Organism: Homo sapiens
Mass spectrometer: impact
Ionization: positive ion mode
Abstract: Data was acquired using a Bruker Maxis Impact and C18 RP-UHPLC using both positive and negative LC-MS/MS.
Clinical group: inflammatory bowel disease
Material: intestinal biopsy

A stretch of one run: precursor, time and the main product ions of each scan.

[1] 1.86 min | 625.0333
BIG PEAKS (>25%):
622.0263
MID-SIZE PEAKS (5-25%):
540.0036 623.0293
SMALL PEAKS (<5%):
393.9685 413.9749 415.9714 455.9856 475.9911 477.9879 541.0067 558.0146

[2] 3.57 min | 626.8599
BIG PEAKS (>25%):
623.0287 624.0315
MID-SIZE PEAKS (5-25%):
233.1636 541.0075 542.0108 625.0306
SMALL PEAKS (<5%):
84.0809 120.0800 129.1019 234.1658 261.1597 335.1946 416.9726 457.9907 477.9908 478.9863 479.9967 559.0222 622.0272 623.9127

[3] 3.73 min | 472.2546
BIG PEAKS (>25%):
472.2550
MID-SIZE PEAKS (5-25%):
133.0839 251.0798 469.2439 469.7452

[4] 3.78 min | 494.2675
BIG PEAKS (>25%):
494.2686
MID-SIZE PEAKS (5-25%):
133.0829 491.2669 491.7632 492.2579

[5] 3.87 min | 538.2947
BIG PEAKS (>25%):
538.2961
SMALL PEAKS (<5%):
177.1106 535.2800 535.7825 536.2849

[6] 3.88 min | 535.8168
BIG PEAKS (>25%):
133.0850 177.1122 513.2725

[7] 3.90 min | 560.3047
BIG PEAKS (>25%):
560.3069
MID-SIZE PEAKS (5-25%):
557.2977
SMALL PEAKS (<5%):
89.0619 133.0843 144.0769 166.0935 177.1086 240.1089 557.7999 558.2982

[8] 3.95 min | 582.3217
BIG PEAKS (>25%):
582.3201
MID-SIZE PEAKS (5-25%):
133.0837 177.1094 558.0056 579.3096 579.8132

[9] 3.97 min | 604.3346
BIG PEAKS (>25%):
604.3331
MID-SIZE PEAKS (5-25%):
601.3239
SMALL PEAKS (<5%):
129.1016 133.0842 166.0885 177.1102 210.1154 601.8315

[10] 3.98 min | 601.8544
BIG PEAKS (>25%):
89.0607 110.0702 129.1024 166.0898 177.1109

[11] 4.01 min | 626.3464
BIG PEAKS (>25%):
623.0292 624.0311 626.3456
MID-SIZE PEAKS (5-25%):
541.0051
SMALL PEAKS (<5%):
133.0853 332.9523 393.9737 394.9745 413.9819 415.9746 416.9721 455.9884 456.9909 476.9950 477.9886 478.9907 540.0015 542.0059 558.0117 559.0129 622.0233 623.8370

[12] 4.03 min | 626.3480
BIG PEAKS (>25%):
623.0295 624.0316
MID-SIZE PEAKS (5-25%):
541.0076 622.0264 626.3456
SMALL PEAKS (<5%):
133.0879 289.9448 393.9710 394.9724 413.9743 414.9743 415.9727 416.9709 456.9886 457.9941 476.9942 477.9880 478.9898 540.0043 542.0062 559.0176 560.0154

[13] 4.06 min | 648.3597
BIG PEAKS (>25%):
648.3575
MID-SIZE PEAKS (5-25%):
89.0627 120.0789 124.0794 129.1016 133.0851 168.1093 177.1111 209.1009 645.3428 645.8463

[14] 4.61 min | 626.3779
BIG PEAKS (>25%):
623.0293 624.0314
MID-SIZE PEAKS (5-25%):
541.0073
SMALL PEAKS (<5%):
89.0601 133.0858 166.0878 177.1117 393.9710 394.9735 414.9828 415.9765 455.9901 456.9871 476.9968 477.9880 478.9875 540.0035 542.0071 559.0175 622.0284

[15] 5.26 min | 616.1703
BIG PEAKS (>25%):
540.0025 557.1624 616.1733
MID-SIZE PEAKS (5-25%):
393.9653 413.9715 475.9962 477.9875 558.0161 558.1666 614.1768
SMALL PEAKS (<5%):
124.0804 287.9498 331.9548 351.9661 371.9708 415.9718 455.9886 555.1648 559.1730

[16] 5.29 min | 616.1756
BIG PEAKS (>25%):
557.1617 616.1754
MID-SIZE PEAKS (5-25%):
540.0029 558.1642 614.1757
SMALL PEAKS (<5%):
102.0673 124.0804 133.0881 166.0903 177.1122 333.9441 351.9576 393.9705 413.9716 415.9639 455.9862 475.9918 477.9939 498.1464 555.1683 558.0187 559.1647

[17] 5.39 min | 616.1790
BIG PEAKS (>25%):
393.9695 477.9839 540.0037 557.1641 616.1747
MID-SIZE PEAKS (5-25%):
124.0778 287.9450 290.9285 292.9231 331.9549 351.9623 395.9630 413.9764 415.9691 455.9824 457.9826 475.9921 558.0216 558.1708 572.1464 614.1687

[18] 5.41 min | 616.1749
BIG PEAKS (>25%):
393.9679 475.9876 477.9902 540.0060 557.1637 558.0147 616.1732
MID-SIZE PEAKS (5-25%):
133.0862 309.9512 311.9484 331.9513 349.9655 351.9576 391.9732 395.9667 413.9787 415.9727 455.9874 494.0022 555.1649 558.1683 614.1795

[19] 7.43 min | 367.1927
BIG PEAKS (>25%):
367.1940
MID-SIZE PEAKS (5-25%):
187.0283
SMALL PEAKS (<5%):
71.9555 123.0106 137.0235 155.0358 255.0871

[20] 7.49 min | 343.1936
BIG PEAKS (>25%):
343.1934
MID-SIZE PEAKS (5-25%):
71.9519
SMALL PEAKS (<5%):
56.9664 123.0123 171.0307 201.0429 211.0655 241.0741

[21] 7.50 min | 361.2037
BIG PEAKS (>25%):
337.2043
MID-SIZE PEAKS (5-25%):
142.9789 178.9764 319.1958 338.2080 355.2144 356.2160 359.1637
SMALL PEAKS (<5%):
153.0154 154.9736 165.0079 166.9996 169.0133 189.0009 203.0107 321.2289 341.1976

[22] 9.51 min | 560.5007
BIG PEAKS (>25%):
560.4995
SMALL PEAKS (<5%):
559.5123

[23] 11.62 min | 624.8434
BIG PEAKS (>25%):
622.0267
MID-SIZE PEAKS (5-25%):
540.0048 558.0139 623.0301
SMALL PEAKS (<5%):
90.9777 158.9627 216.9205 218.9224 226.9496 331.9551 351.9605 393.9667 413.9773 415.9707 455.9818 475.9905 477.9858 541.0055
